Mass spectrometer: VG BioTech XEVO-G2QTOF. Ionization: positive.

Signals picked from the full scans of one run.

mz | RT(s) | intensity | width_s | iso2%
112.088 | 749 | 3.6e2 | 5 | -
236.144 | 749 | 3.5e2 | 3 | -
128.108 | 750 | 3.9e2 | 5 | -
559.089 | 750 | 7.4e2 | 1 | -
536.165 | 750 | 6.6e2 | 3 | -
558.086 | 750 | 5.0e2 | 1 | -
558.105 | 750 | 7.2e2 | 1 | -
171.149 | 750 | 5.9e2 | 4 | -
537.172 | 750 | 4.3e2 | 2 | -
236.969 | 750 | 3.5e2 | 1 | -
537.165 | 750 | 5.6e2 | 1 | -
254.152 | 750 | 3.8e2 | 5 | -
367.186 | 751 | 4.1e2 | 3 | -
207.155 | 751 | 3.8e2 | 1 | -
234.966 | 751 | 4.1e2 | 1 | -
559.103 | 751 | 5.7e2 | 2 | -
182.193 | 751 | 3.8e2 | 1 | -
558.096 | 752 | 7.8e2 | 2 | -
289.142 | 752 | 8.0e2 | 6 | -
234.965 | 752 | 5.8e2 | 1 | -
363.158 | 752 | 3.6e2 | 1 | -
558.091 | 753 | 7.1e2 | 1 | -
335.198 | 753 | 6.8e2 | 2 | -
171.151 | 753 | 4.2e2 | 1 | -
349.178 | 753 | 5.4e2 | 3 | -
365.169 | 753 | 3.9e2 | 1 | -
558.099 | 753 | 5.4e2 | 2 | -
207.158 | 753 | 3.5e2 | 1 | -
349.173 | 753 | 4.2e2 | 1 | -
335.194 | 754 | 3.5e2 | 1 | -
351.193 | 754 | 4.9e2 | 3 | -
349.177 | 755 | 6.5e2 | 2 | -
536.179 | 755 | 3.4e2 | 1 | -
289.143 | 755 | 5.9e2 | 1 | -
182.193 | 755 | 3.9e2 | 2 | -
351.196 | 755 | 3.5e2 | 2 | -
335.199 | 755 | 6.4e2 | 3 | -
236.965 | 755 | 5.8e2 | 2 | -
537.165 | 755 | 3.7e2 | 0 | -
289.140 | 755 | 7.8e2 | 1 | -
112.089 | 756 | 3.6e2 | 1 | -
559.088 | 756 | 4.5e2 | 1 | -
525.227 | 756 | 3.6e2 | 1 | -
130.160 | 756 | 8.5e2 | 4 | -
124.087 | 756 | 6.3e2 | 2 | -
254.155 | 756 | 6.2e2 | 4 | -
224.165 | 756 | 3.5e2 | 1 | -
234.963 | 756 | 5.7e2 | 1 | -
182.189 | 756 | 5.2e2 | 1 | -
171.146 | 757 | 3.9e2 | 1 | -
121.065 | 757 | 3.8e2 | 2 | -
112.087 | 757 | 6.6e2 | 3 | -
367.188 | 757 | 4.6e2 | 3 | -
351.193 | 757 | 4.0e2 | 4 | -
182.192 | 758 | 3.8e2 | 2 | -
236.143 | 758 | 5.2e2 | 5 | -
236.965 | 758 | 5.1e2 | 1 | -
335.197 | 758 | 4.3e2 | 1 | -
171.150 | 758 | 5.1e2 | 6 | -
367.192 | 759 | 4.1e2 | 1 | -
365.166 | 759 | 4.4e2 | 1 | -
234.964 | 759 | 6.7e2 | 2 | -
254.152 | 759 | 4.3e2 | 2 | -
335.203 | 759 | 5.7e2 | 2 | -
170.096 | 759 | 3.6e2 | 1 | -
365.177 | 759 | 3.6e2 | 1 | -
236.143 | 760 | 3.9e2 | 1 | -
289.143 | 760 | 7.6e2 | 4 | -
254.156 | 760 | 4.1e2 | 1 | -
112.088 | 760 | 6.3e2 | 2 | -
351.197 | 760 | 5.5e2 | 1 | -
335.199 | 761 | 5.2e2 | 3 | -
349.181 | 761 | 4.6e2 | 2 | -
254.152 | 761 | 4.8e2 | 2 | -
111.092 | 761 | 5.1e2 | 3 | -
236.142 | 761 | 3.6e2 | 1 | -
234.962 | 762 | 5.2e2 | 1 | -
128.107 | 762 | 8.7e2 | 4 | -
351.191 | 762 | 4.7e2 | 1 | -
367.188 | 762 | 4.5e2 | 5 | -
171.146 | 762 | 3.6e2 | 1 | -
234.966 | 763 | 5.5e2 | 1 | -
367.193 | 763 | 4.3e2 | 2 | -
142.120 | 763 | 9.6e2 | 1 | -
236.962 | 763 | 5.1e2 | 4 | -
335.193 | 763 | 4.5e2 | 1 | -
289.148 | 764 | 3.8e2 | 1 | -
171.150 | 764 | 4.5e2 | 3 | -
365.176 | 764 | 3.6e2 | 2 | -
245.120 | 764 | 7.8e2 | 1 | -
289.140 | 765 | 7.0e2 | 2 | -
171.152 | 765 | 4.6e2 | 1 | -
146.981 | 765 | 8.5e2 | 5 | -
349.184 | 765 | 5.5e2 | 1 | -
335.198 | 765 | 4.4e2 | 1 | -
525.223 | 765 | 4.0e2 | 1 | -
234.963 | 766 | 5.3e2 | 3 | -
289.144 | 766 | 7.7e2 | 1 | -
171.151 | 766 | 4.4e2 | 1 | -
128.110 | 766 | 3.8e2 | 1 | -
124.087 | 766 | 6.5e2 | 3 | -
391.036 | 766 | 7.3e2 | 1 | -
392.043 | 766 | 6.8e2 | 1 | -
147.078 | 766 | 4.5e2 | 1 | -
233.080 | 766 | 3.4e2 | 1 | -
137.964 | 766 | 7.8e2 | 2 | -
153.033 | 766 | 5.9e2 | 2 | -
182.022 | 766 | 5.7e2 | 0 | -
411.101 | 766 | 5.4e2 | 1 | -
353.086 | 766 | 5.3e2 | 1 | -
94.546 | 766 | 5.2e2 | 2 | -
337.090 | 766 | 4.7e2 | 1 | -
975.526 | 766 | 4.4e2 | 0 | -
976.545 | 766 | 3.6e2 | 1 | -
321.129 | 766 | 3.4e2 | 1 | -
249.126 | 767 | 6.8e2 | 1 | -
335.073 | 767 | 6.6e2 | 1 | -
409.178 | 767 | 6.3e2 | 1 | -
88.076 | 767 | 4.8e2 | 0 | -
132.102 | 767 | 3.9e2 | 1 | -
118.086 | 767 | 3.9e2 | 1 | -
132.139 | 767 | 3.6e2 | 1 | -
176.011 | 767 | 8.2e2 | 1 | -
203.565 | 767 | 7.0e2 | 1 | -
249.044 | 767 | 4.0e2 | 1 | -
127.039 | 767 | 6.7e2 | 1 | -
181.988 | 767 | 6.2e2 | 1 | -
393.051 | 767 | 4.9e2 | 1 | -
145.050 | 767 | 4.6e2 | 1 | -
438.045 | 767 | 4.5e2 | 1 | -
648.221 | 767 | 3.8e2 | 1 | -
221.997 | 767 | 3.5e2 | 1 | -
91.508 | 767 | 6.9e2 | 1 | -
341.902 | 767 | 5.8e2 | 1 | -
268.944 | 767 | 4.1e2 | 0 | -
221.537 | 767 | 3.7e2 | 1 | -
337.273 | 767 | 3.7e2 | 1 | -
343.928 | 767 | 8.6e2 | 1 | -
160.025 | 767 | 8.5e2 | 1 | -
179.998 | 767 | 5.1e2 | 1 | -
169.974 | 767 | 4.0e2 | 1 | -
449.106 | 767 | 6.7e2 | 1 | -
782.564 | 767 | 6.0e2 | 2 | -
331.046 | 767 | 4.4e2 | 1 | -
345.919 | 767 | 3.8e2 | 1 | -
399.042 | 767 | 3.8e2 | 1 | -
236.988 | 767 | 3.4e2 | 1 | -
284.909 | 767 | 5.7e2 | 1 | -
295.881 | 767 | 5.4e2 | 1 | -
73.532 | 767 | 4.5e2 | 2 | -
497.257 | 767 | 3.8e2 | 1 | -
343.918 | 767 | 3.8e2 | 1 | -
157.975 | 767 | 3.6e2 | 1 | -
220.539 | 767 | 7.5e2 | 1 | -
236.993 | 767 | 3.9e2 | 1 | -
153.960 | 768 | 7.0e2 | 1 | -
226.012 | 768 | 5.4e2 | 1 | -
257.944 | 768 | 4.8e2 | 1 | -
196.995 | 768 | 4.3e2 | 2 | -
160.981 | 768 | 3.5e2 | 1 | -
154.967 | 768 | 8.7e2 | 3 | -
92.005 | 768 | 6.5e2 | 1 | -
125.973 | 768 | 5.5e2 | 2 | -
113.518 | 768 | 5.4e2 | 1 | -
190.977 | 768 | 5.0e2 | 2 | -
89.506 | 768 | 4.9e2 | 2 | -
332.915 | 768 | 4.9e2 | 1 | -
132.531 | 768 | 7.7e2 | 2 | -
125.968 | 768 | 5.5e2 | 1 | -
190.983 | 768 | 4.7e2 | 1 | -
138.981 | 768 | 4.6e2 | 2 | -
157.998 | 768 | 4.0e2 | 1 | -
99.512 | 768 | 8.3e2 | 3 | -
231.976 | 768 | 7.7e2 | 1 | -
89.009 | 768 | 4.4e2 | 1 | -
100.510 | 768 | 4.0e2 | 2 | -
233.972 | 768 | 3.8e2 | 1 | -
243.883 | 768 | 3.7e2 | 1 | -
263.899 | 768 | 3.5e2 | 1 | -
158.986 | 768 | 9.2e2 | 4 | -
148.063 | 768 | 9.1e2 | 1 | -
117.960 | 768 | 7.5e2 | 2 | -
99.970 | 768 | 7.0e2 | 2 | -
176.952 | 768 | 5.3e2 | 2 | -
202.997 | 768 | 3.8e2 | 1 | -
167.013 | 768 | 7.6e2 | 2 | -
289.981 | 768 | 7.2e2 | 2 | -
98.962 | 768 | 6.1e2 | 2 | -
126.970 | 768 | 4.7e2 | 1 | -
153.995 | 768 | 3.7e2 | 1 | -
174.956 | 768 | 8.3e2 | 1 | -
143.983 | 768 | 8.3e2 | 2 | -
284.910 | 768 | 7.4e2 | 1 | -
125.986 | 768 | 6.2e2 | 2 | -
92.502 | 768 | 6.0e2 | 2 | -
179.998 | 768 | 3.6e2 | 1 | -
203.972 | 768 | 7.4e2 | 2 | -
158.002 | 768 | 7.0e2 | 1 | -
203.975 | 768 | 5.7e2 | 1 | -
91.009 | 768 | 4.0e2 | 2 | -
102.034 | 769 | 5.5e2 | 2 | -
231.973 | 769 | 4.2e2 | 1 | -
160.984 | 769 | 4.0e2 | 1 | -
224.987 | 769 | 4.0e2 | 1 | -
114.017 | 769 | 8.0e2 | 2 | -
286.909 | 769 | 3.4e2 | 1 | -
256.917 | 769 | 8.8e2 | 4 | -
169.978 | 769 | 6.9e2 | 1 | -
154.990 | 769 | 4.2e2 | 2 | -
92.504 | 769 | 5.2e2 | 1 | -
163.043 | 769 | 3.6e2 | 2 | -
158.004 | 770 | 4.9e2 | 1 | -
137.962 | 770 | 5.2e2 | 1 | -
284.909 | 771 | 4.8e2 | 1 | -
158.007 | 771 | 4.0e2 | 0 | -
130.006 | 771 | 5.1e2 | 1 | -
153.962 | 771 | 3.8e2 | 1 | -
106.087 | 771 | 3.9e2 | 2 | -
137.964 | 772 | 6.3e2 | 1 | -
185.990 | 772 | 4.5e2 | 2 | -
148.060 | 772 | 3.8e2 | 1 | -
154.967 | 772 | 6.8e2 | 3 | 20
91.502 | 772 | 6.3e2 | 1 | -
169.978 | 772 | 7.4e2 | 3 | -
284.912 | 772 | 4.6e2 | 2 | -
127.973 | 772 | 4.1e2 | 1 | -
143.041 | 772 | 5.5e2 | 1 | -
125.964 | 772 | 3.8e2 | 1 | -
242.985 | 772 | 3.6e2 | 1 | -
128.950 | 772 | 5.4e2 | 3 | -
137.962 | 772 | 4.3e2 | 1 | -
108.962 | 772 | 3.7e2 | 3 | -
182.988 | 773 | 7.1e2 | 1 | -
140.951 | 773 | 4.1e2 | 1 | -
130.008 | 773 | 7.6e2 | 3 | -
172.956 | 773 | 7.1e2 | 1 | -
90.510 | 773 | 3.9e2 | 1 | -
254.921 | 774 | 4.4e2 | 1 | -
201.975 | 774 | 3.4e2 | 1 | -
249.916 | 775 | 5.1e2 | 2 | -
160.983 | 775 | 4.3e2 | 3 | -
201.978 | 775 | 4.1e2 | 1 | -
258.914 | 775 | 4.8e2 | 3 | -
284.913 | 775 | 5.7e2 | 1 | -
258.884 | 775 | 4.2e2 | 2 | -
354.838 | 775 | 3.5e2 | 2 | -
213.889 | 776 | 3.5e2 | 2 | -
341.806 | 776 | 3.4e2 | 1 | -
154.969 | 776 | 3.6e2 | 2 | -
254.916 | 776 | 8.8e2 | 3 | -
156.989 | 776 | 3.5e2 | 1 | -
130.969 | 776 | 4.9e2 | 1 | -
143.039 | 776 | 4.3e2 | 1 | -
195.994 | 777 | 7.1e2 | 5 | -
181.977 | 777 | 3.7e2 | 1 | -
156.994 | 777 | 3.4e2 | 1 | -
112.519 | 777 | 4.6e2 | 2 | -
223.990 | 778 | 6.7e2 | 4 | -
144.983 | 778 | 5.8e2 | 5 | -
102.014 | 778 | 3.5e2 | 3 | -
139.989 | 778 | 7.9e2 | 4 | -
110.521 | 778 | 7.3e2 | 1 | -
168.001 | 778 | 6.9e2 | 1 | -
186.988 | 778 | 3.5e2 | 0 | -
154.970 | 778 | 4.7e2 | 4 | -
186.980 | 778 | 4.5e2 | 4 | -
199.986 | 778 | 3.6e2 | 3 | -
90.507 | 778 | 5.4e2 | 1 | -
102.012 | 778 | 3.5e2 | 4 | -
183.985 | 778 | 3.9e2 | 1 | -
141.986 | 779 | 4.0e2 | 2 | -
109.023 | 780 | 4.2e2 | 8 | -
111.988 | 780 | 3.8e2 | 2 | -
111.985 | 780 | 3.7e2 | 9 | -
199.991 | 781 | 3.9e2 | 3 | -
168.000 | 781 | 4.9e2 | 2 | -
90.505 | 781 | 4.4e2 | 2 | -
139.965 | 781 | 3.4e2 | 1 | -
282.915 | 781 | 4.0e2 | 1 | -
90.509 | 781 | 4.1e2 | 1 | -
186.983 | 781 | 3.8e2 | 3 | -
141.983 | 781 | 3.4e2 | 3 | -
169.963 | 782 | 5.3e2 | 1 | -
172.958 | 782 | 3.6e2 | 1 | -
282.911 | 782 | 4.4e2 | 2 | -
195.993 | 782 | 5.8e2 | 2 | -
140.996 | 782 | 4.3e2 | 1 | -
126.968 | 782 | 4.0e2 | 2 | -
241.892 | 783 | 3.6e2 | 1 | -
165.982 | 783 | 3.4e2 | 1 | -
195.994 | 783 | 7.0e2 | 3 | -
130.007 | 783 | 4.1e2 | 2 | -
183.987 | 783 | 3.6e2 | 2 | -
143.959 | 783 | 4.5e2 | 2 | -
142.961 | 783 | 3.7e2 | 2 | -
182.962 | 783 | 7.1e2 | 2 | -
137.988 | 783 | 3.5e2 | 2 | -
202.958 | 784 | 5.9e2 | 1 | -
169.966 | 784 | 6.4e2 | 3 | -
202.952 | 784 | 7.8e2 | 5 | -
199.992 | 784 | 5.4e2 | 2 | -
199.988 | 785 | 5.0e2 | 2 | -
98.512 | 785 | 7.9e2 | 1 | -
139.962 | 785 | 5.9e2 | 4 | -
154.968 | 785 | 6.1e2 | 4 | -
182.959 | 785 | 4.2e2 | 1 | -
186.981 | 786 | 4.4e2 | 1 | -
182.963 | 786 | 6.5e2 | 2 | -
181.978 | 786 | 3.4e2 | 0 | -
159.969 | 786 | 4.7e2 | 3 | -
112.019 | 787 | 7.7e2 | 3 | -
169.966 | 787 | 6.5e2 | 1 | -
202.954 | 787 | 5.9e2 | 1 | -
195.990 | 787 | 4.7e2 | 1 | -
114.971 | 787 | 3.4e2 | 1 | -
169.963 | 788 | 3.5e2 | 1 | -
202.951 | 788 | 7.8e2 | 1 | -
159.966 | 788 | 7.0e2 | 2 | -
130.006 | 789 | 3.6e2 | 2 | -
195.995 | 789 | 4.7e2 | 4 | -
154.964 | 789 | 4.7e2 | 1 | -
202.951 | 789 | 6.3e2 | 2 | -
199.988 | 789 | 5.9e2 | 5 | -
111.985 | 789 | 3.8e2 | 2 | -
258.889 | 789 | 3.7e2 | 1 | -
184.985 | 790 | 7.3e2 | 10 | -
159.964 | 790 | 6.2e2 | 1 | -
139.969 | 790 | 3.7e2 | 1 | -
184.989 | 790 | 6.1e2 | 2 | -
202.955 | 790 | 4.4e2 | 1 | -
182.964 | 790 | 5.6e2 | 3 | -
96.961 | 790 | 6.9e2 | 4 | -
126.975 | 790 | 3.7e2 | 1 | -
169.965 | 791 | 5.0e2 | 1 | -
202.948 | 791 | 3.7e2 | 1 | -
130.009 | 791 | 3.6e2 | 1 | -
169.974 | 791 | 9.0e2 | 2 | -
126.972 | 791 | 3.9e2 | 3 | -
159.966 | 792 | 6.9e2 | 3 | -
142.959 | 792 | 4.8e2 | 1 | -
156.965 | 792 | 5.4e2 | 5 | -
182.958 | 792 | 3.4e2 | 1 | -
199.989 | 793 | 5.0e2 | 2 | -
145.929 | 793 | 3.4e2 | 1 | -
114.970 | 793 | 3.6e2 | 1 | -
159.972 | 793 | 3.4e2 | 1 | -
154.969 | 793 | 4.7e2 | 1 | -
169.966 | 793 | 4.4e2 | 1 | -
202.950 | 793 | 6.1e2 | 3 | -
199.988 | 794 | 4.6e2 | 2 | -
142.962 | 794 | 6.4e2 | 3 | -
169.970 | 794 | 5.5e2 | 1 | -
154.966 | 794 | 5.0e2 | 2 | -
158.004 | 795 | 5.8e2 | 1 | -
202.954 | 795 | 4.4e2 | 1 | -
114.968 | 795 | 3.8e2 | 2 | -
154.969 | 795 | 3.8e2 | 1 | -
154.992 | 795 | 8.6e2 | 2 | -
97.969 | 796 | 6.4e2 | 1 | -
182.963 | 796 | 4.6e2 | 4 | -
156.961 | 796 | 3.5e2 | 1 | -
143.962 | 796 | 5.9e2 | 1 | -
199.986 | 796 | 4.1e2 | 1 | -
169.970 | 796 | 4.8e2 | 1 | -
258.889 | 796 | 3.4e2 | 1 | -
159.967 | 797 | 8.5e2 | 3 | -
112.018 | 797 | 3.4e2 | 2 | -
117.937 | 797 | 3.6e2 | 1 | -
199.990 | 797 | 3.8e2 | 2 | -
158.003 | 797 | 5.4e2 | 9 | -
156.967 | 797 | 5.2e2 | 6 | -
145.930 | 797 | 4.8e2 | 1 | -
154.968 | 797 | 4.2e2 | 3 | -
135.946 | 799 | 5.2e2 | 3 | -
154.991 | 799 | 6.3e2 | 5 | -
139.966 | 799 | 4.4e2 | 1 | -
184.984 | 800 | 6.7e2 | 1 | -
145.932 | 800 | 3.7e2 | 2 | -
111.019 | 800 | 4.0e2 | 1 | -
139.965 | 801 | 3.4e2 | 1 | -
163.938 | 801 | 3.9e2 | 1 | -
258.888 | 801 | 4.0e2 | 2 | -
96.961 | 802 | 6.1e2 | 2 | -
135.944 | 802 | 5.4e2 | 3 | -
199.991 | 802 | 3.5e2 | 0 | -
139.966 | 802 | 5.4e2 | 1 | -
182.958 | 803 | 4.2e2 | 1 | -
163.940 | 803 | 4.4e2 | 3 | -
145.928 | 803 | 3.7e2 | 1 | -
154.991 | 804 | 4.3e2 | 5 | -
169.974 | 804 | 3.9e2 | 1 | -
145.930 | 804 | 3.5e2 | 2 | -
156.968 | 804 | 4.2e2 | 2 | -
169.977 | 804 | 4.0e2 | 4 | -
114.970 | 804 | 3.8e2 | 1 | -
154.966 | 805 | 4.2e2 | 3 | -
156.966 | 805 | 4.8e2 | 2 | -
139.964 | 805 | 7.1e2 | 7 | -
158.002 | 805 | 3.8e2 | 3 | -
182.961 | 805 | 3.9e2 | 4 | -
